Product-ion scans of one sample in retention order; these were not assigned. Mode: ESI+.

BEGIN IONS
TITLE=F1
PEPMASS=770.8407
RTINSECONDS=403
226.951 999
200.953 193
362.852 155
362.938 154
438.204 154
158.962 140
227.954 132
128.955 110
90.975 96
591.714 74
317.045 66
430.903 66
378.920 64
594.991 64
700.417 64
120.964 61
174.954 58
434.132 58
522.802 58
294.869 56
366.168 55
367.014 55
621.349 55
312.839 53
368.883 52
609.815 52
671.488 52
675.400 49
408.344 47
598.322 47
294.940 45
163.073 44
417.234 44
449.019 44
253.877 41
728.823 41
END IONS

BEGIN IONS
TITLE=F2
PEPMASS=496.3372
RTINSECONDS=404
226.953 999
158.965 766
90.977 566
206.092 120
362.924 116
226.880 110
361.231 104
132.991 96
244.847 86
255.233 84
312.303 82
327.232 80
190.934 78
110.103 74
493.346 74
83.060 70
437.177 70
297.097 68
242.837 66
294.867 66
476.210 66
494.711 64
217.111 60
224.878 60
477.368 60
427.310 58
365.194 56
346.785 54
347.234 54
269.217 52
307.155 52
359.249 52
381.929 50
326.821 42
END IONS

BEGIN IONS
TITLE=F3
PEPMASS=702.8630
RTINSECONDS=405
226.950 999
90.976 250
158.965 215
362.860 134
362.920 117
200.950 107
699.959 94
239.082 65
425.245 65
506.251 61
699.653 61
287.807 60
128.950 59
343.225 59
371.212 59
367.374 55
360.865 52
294.867 51
185.886 49
567.836 49
452.822 48
290.269 47
281.988 46
361.229 44
91.977 43
365.054 43
205.040 42
264.268 42
530.865 42
617.010 42
701.210 42
546.274 39
252.874 38
320.870 38
364.890 38
437.208 38
END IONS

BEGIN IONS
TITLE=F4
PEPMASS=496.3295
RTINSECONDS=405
158.964 999
226.953 515
90.975 248
496.332 171
83.058 85
311.297 75
258.063 60
435.221 60
162.019 58
179.066 57
226.993 55
228.953 55
239.246 55
91.980 53
233.110 52
437.265 52
373.271 46
157.078 42
226.874 42
459.307 39
420.910 36
185.082 34
278.108 32
244.963 28
362.928 26
431.240 26
END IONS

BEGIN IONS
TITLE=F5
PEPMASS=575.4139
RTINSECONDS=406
575.412 999
369.211 141
572.462 124
561.273 100
438.204 82
205.046 79
343.222 77
346.787 77
437.193 77
478.564 71
211.056 69
181.119 67
190.920 65
238.951 65
359.168 65
377.247 61
132.103 59
573.291 57
573.398 55
123.041 53
193.075 53
374.932 53
158.963 51
200.953 51
433.364 49
573.363 49
END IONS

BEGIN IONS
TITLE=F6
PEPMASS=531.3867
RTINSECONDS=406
531.381 999
283.262 266
329.204 116
529.324 96
158.966 95
256.260 83
284.254 75
290.910 75
200.948 68
519.227 63
146.910 60
346.781 57
487.341 57
170.965 55
226.948 52
193.087 50
285.282 45
90.977 42
411.248 40
END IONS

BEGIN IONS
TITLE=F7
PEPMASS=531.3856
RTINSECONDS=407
531.387 999
283.263 326
158.965 143
528.511 80
259.001 77
184.888 65
200.955 60
256.260 59
284.269 58
109.101 56
228.233 54
152.967 48
329.204 44
529.240 44
311.297 42
529.288 42
246.143 41
252.879 41
388.246 41
90.976 38
325.132 38
292.303 37
400.150 37
361.320 36
226.953 34
262.970 34
528.247 34
475.340 31
347.119 29
216.922 24
249.148 23
END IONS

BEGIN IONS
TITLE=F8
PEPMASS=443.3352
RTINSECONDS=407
443.333 999
267.001 54
283.269 54
360.044 54
216.921 44
83.051 42
123.040 42
360.326 42
252.875 40
90.977 39
97.067 37
302.850 35
155.067 32
260.872 31
324.986 30
END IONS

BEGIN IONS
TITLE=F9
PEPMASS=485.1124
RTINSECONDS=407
485.108 999
90.976 410
283.267 251
158.961 236
80.948 169
311.288 128
279.153 124
228.235 119
255.243 106
211.003 102
137.100 100
353.669 100
483.407 91
147.053 78
256.260 76
151.109 74
213.007 74
418.154 74
443.277 74
415.271 72
423.206 72
345.221 69
483.315 69
288.153 67
133.083 65
219.088 65
278.988 65
381.234 65
399.212 61
184.888 59
410.327 59
240.234 54
482.214 54
482.471 52
217.195 50
410.111 50
END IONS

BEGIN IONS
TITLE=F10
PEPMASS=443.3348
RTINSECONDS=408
443.331 999
128.958 118
91.054 74
226.040 67
170.056 60
373.191 52
104.992 49
224.879 49
290.241 49
372.160 49
359.033 45
261.014 42
330.847 42
301.049 38
383.305 35
273.067 34
441.346 34
378.981 31
END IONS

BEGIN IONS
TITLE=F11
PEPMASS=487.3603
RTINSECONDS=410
487.363 999
90.977 151
283.259 135
485.122 121
80.948 117
226.953 115
485.348 91
83.057 79
304.855 79
128.951 73
151.069 55
441.327 55
445.375 55
195.059 54
284.264 52
82.945 49
351.249 49
228.236 45
200.201 42
147.004 40
256.236 39
333.243 37
485.180 34
264.128 30
284.846 30
END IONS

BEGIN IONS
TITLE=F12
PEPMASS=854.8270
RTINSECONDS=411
310.925 999
378.917 777
446.900 704
226.952 449
336.929 314
200.953 282
242.941 265
514.888 217
90.976 174
243.942 152
450.214 145
647.475 133
174.948 130
515.892 130
446.828 125
592.800 123
380.918 121
252.882 118
438.212 118
716.480 113
418.246 111
441.097 106
615.102 106
483.008 104
814.169 104
212.814 101
376.944 101
380.103 101
377.247 99
823.442 97
263.151 92
447.926 87
472.888 87
598.875 84
667.857 84
671.206 84
END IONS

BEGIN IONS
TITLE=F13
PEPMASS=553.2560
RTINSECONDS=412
553.257 999
550.627 161
90.977 94
419.180 87
551.633 68
438.270 54
418.153 41
550.327 41
158.963 41
288.000 41
420.182 41
313.182 36
80.948 35
129.958 35
226.959 35
83.085 33
283.258 32
158.085 30
186.022 30
254.983 28
415.303 28
83.059 28
352.904 28
437.259 28
157.022 26
268.295 26
103.010 25
140.068 25
284.968 25
288.146 25
111.041 24
546.007 24
227.085 23
332.139 23
199.188 23
284.833 23
END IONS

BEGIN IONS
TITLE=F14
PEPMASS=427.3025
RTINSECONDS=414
90.976 999
427.306 519
158.963 409
357.148 148
184.894 144
301.139 116
425.277 104
358.156 77
301.336 72
209.990 65
408.324 60
226.951 53
109.099 43
295.183 41
316.128 40
302.116 39
87.043 38
127.113 36
348.197 36
315.111 35
398.204 34
329.169 31
244.997 29
357.184 22
END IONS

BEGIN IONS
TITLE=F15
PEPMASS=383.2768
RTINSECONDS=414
383.275 999
314.164 106
137.048 83
227.779 81
274.086 81
118.032 77
211.091 68
157.099 66
325.271 66
343.122 66
172.119 62
261.254 62
329.154 59
225.074 49
END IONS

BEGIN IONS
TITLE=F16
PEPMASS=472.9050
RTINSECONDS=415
200.951 999
471.334 788
269.121 121
158.963 114
470.331 90
413.346 83
308.045 81
399.195 81
383.273 76
129.991 72
156.949 72
402.229 72
305.244 65
218.908 60
377.228 60
202.957 58
466.790 58
90.977 49
427.293 45
END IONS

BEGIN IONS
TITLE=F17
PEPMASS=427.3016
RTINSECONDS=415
90.977 999
427.305 661
158.964 481
226.950 299
425.289 228
357.145 198
315.119 78
342.845 70
169.154 67
363.017 59
301.140 57
99.080 55
383.275 53
358.149 51
395.791 48
179.110 45
359.210 45
315.046 41
396.235 41
252.883 37
384.238 30
END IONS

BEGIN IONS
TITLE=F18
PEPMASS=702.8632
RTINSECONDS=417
226.952 999
158.965 273
362.922 117
90.977 117
230.986 46
226.885 37
594.938 31
430.912 30
161.010 29
175.115 29
227.954 29
487.382 27
699.983 27
680.403 26
213.010 24
131.164 23
237.150 23
568.944 23
510.985 22
371.160 22
699.406 22
352.917 21
569.199 21
600.566 21
465.153 20
498.813 20
END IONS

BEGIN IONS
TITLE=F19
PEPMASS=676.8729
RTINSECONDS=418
200.952 999
336.926 242
158.968 52
226.952 42
201.965 37
132.996 35
337.935 35
374.307 34
268.938 33
125.097 27
420.919 27
586.537 27
90.976 23
406.932 23
511.023 23
635.520 22
646.961 22
326.271 22
363.044 22
378.907 22
514.873 22
348.028 21
253.880 21
END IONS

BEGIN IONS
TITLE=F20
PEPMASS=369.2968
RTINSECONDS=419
369.294 999
301.212 94
81.072 91
233.077 67
184.888 56
237.142 56
197.082 50
269.128 50
92.056 49
253.876 49
185.883 41
200.946 32
END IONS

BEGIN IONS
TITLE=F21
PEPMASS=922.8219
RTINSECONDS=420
378.916 999
310.927 826
158.964 606
582.877 447
514.891 445
226.952 341
446.904 336
200.951 286
540.898 189
336.931 182
420.910 142
579.977 128
584.896 123
875.962 123
362.928 118
442.979 118
860.192 118
472.892 114
760.804 111
352.918 109
828.059 109
515.886 102
740.661 102
489.393 99
310.891 97
128.957 95
237.108 95
320.862 95
787.419 95
680.182 92
714.808 92
802.094 92
243.945 88
543.232 88
242.941 85
324.921 85
END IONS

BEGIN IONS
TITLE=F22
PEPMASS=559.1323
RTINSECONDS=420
559.134 999
311.294 268
283.262 190
226.956 135
90.976 130
158.966 92
556.535 66
128.952 63
312.301 61
216.942 60
358.155 57
216.921 49
374.094 49
200.950 45
301.069 43
557.412 43
359.207 39
93.071 39
186.893 37
225.023 33
250.177 33
551.283 33
557.380 33
174.104 32
380.013 32
384.831 31
533.354 31
371.249 28
526.853 28
425.129 26
557.519 26
80.952 25
223.064 25
288.154 25
473.395 24
556.038 23
END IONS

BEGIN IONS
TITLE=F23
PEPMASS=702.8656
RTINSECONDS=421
226.952 999
158.963 148
362.926 140
90.977 130
294.866 60
200.950 36
437.199 31
226.869 28
301.210 28
611.157 23
430.840 21
320.867 20
159.967 20
END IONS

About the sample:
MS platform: maXis
Preparation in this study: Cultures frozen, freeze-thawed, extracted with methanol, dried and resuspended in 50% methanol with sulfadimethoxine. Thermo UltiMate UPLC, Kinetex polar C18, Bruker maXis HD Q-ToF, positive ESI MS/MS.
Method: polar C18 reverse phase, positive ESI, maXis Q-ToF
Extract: methanol
Strain: Bifidobacterium angulatum F16_22
Medium: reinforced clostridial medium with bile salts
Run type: medium control
Time: 72 h anaerobic incubation
Study: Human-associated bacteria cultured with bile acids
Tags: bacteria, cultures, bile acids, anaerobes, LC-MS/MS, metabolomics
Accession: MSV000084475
